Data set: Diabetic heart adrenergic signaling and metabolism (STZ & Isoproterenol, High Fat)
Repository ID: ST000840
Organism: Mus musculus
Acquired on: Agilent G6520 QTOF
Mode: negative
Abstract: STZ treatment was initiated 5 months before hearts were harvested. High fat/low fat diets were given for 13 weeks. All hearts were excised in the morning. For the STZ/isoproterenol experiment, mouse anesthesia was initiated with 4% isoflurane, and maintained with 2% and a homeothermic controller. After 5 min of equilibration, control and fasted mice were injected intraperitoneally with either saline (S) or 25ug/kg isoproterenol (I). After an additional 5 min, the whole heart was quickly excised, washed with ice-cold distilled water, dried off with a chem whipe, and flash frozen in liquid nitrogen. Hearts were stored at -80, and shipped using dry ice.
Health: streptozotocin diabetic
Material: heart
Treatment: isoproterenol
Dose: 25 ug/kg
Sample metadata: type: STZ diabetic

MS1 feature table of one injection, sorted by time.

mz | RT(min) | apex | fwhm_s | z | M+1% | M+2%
276.880 | 20.46 | 1.5e3 | 18 | - | - | -
214.882 | 20.46 | 1.5e3 | 19 | - | - | -
175.939 | 20.46 | 8.8e2 | 45 | - | - | -
156.929 | 20.48 | 2.4e3 | 54 | - | - | -
352.844 | 20.48 | 1.7e3 | 43 | - | - | -
272.996 | 20.48 | 1.4e3 | 12 | - | - | -
316.863 | 20.48 | 1.3e3 | 10 | - | - | -
505.242 | 20.48 | 9.3e2 | 22 | - | - | -
232.900 | 20.49 | 3.1e3 | 9 | - | - | -
394.832 | 20.49 | 2.3e3 | 29 | - | - | -
318.863 | 20.49 | 9.5e2 | 34 | - | - | -
272.870 | 20.49 | 8.4e2 | 12 | - | - | -
297.857 | 20.51 | 1.0e3 | 24 | - | - | -
340.863 | 20.51 | 9.6e2 | 11 | - | - | -
452.804 | 20.51 | 9.4e2 | 14 | - | - | -
356.836 | 20.53 | 3.0e3 | 25 | - | - | -
396.841 | 20.54 | 1.0e3 | 34 | - | - | -
255.905 | 20.54 | 8.1e2 | 22 | - | - | -
258.905 | 20.58 | 1.4e3 | 7 | 1 | 30 | -
398.839 | 20.58 | 1.2e3 | 26 | - | - | -
220.889 | 20.58 | 9.6e2 | 28 | - | - | -
505.241 | 20.59 | 8.0e2 | 22 | - | - | -
374.833 | 20.61 | 4.4e3 | 35 | 1 | 19 | -
178.960 | 20.61 | 9.1e2 | 32 | - | - | -
255.901 | 20.61 | 9.1e2 | 16 | - | - | -
241.135 | 20.61 | 8.1e2 | 9 | - | - | -
338.873 | 20.63 | 1.7e3 | 27 | - | - | -
152.922 | 20.63 | 9.6e2 | 8 | - | - | -
340.866 | 20.63 | 9.4e2 | 39 | - | - | -
476.808 | 20.64 | 1.2e3 | 19 | - | - | -
315.869 | 20.64 | 1.1e3 | 35 | - | - | -
354.836 | 20.66 | 1.4e3 | 41 | - | - | -
356.832 | 20.68 | 2.5e3 | 11 | - | - | -
214.880 | 20.68 | 1.4e3 | 6 | - | - | -
276.878 | 20.69 | 1.3e3 | 9 | - | - | -
196.911 | 20.69 | 1.1e3 | 11 | - | - | -
134.907 | 20.69 | 9.2e2 | 6 | - | - | -
358.864 | 20.69 | 8.9e2 | 18 | - | - | -
434.807 | 20.71 | 2.5e3 | 31 | - | - | -
196.901 | 20.71 | 1.0e3 | 9 | - | - | -
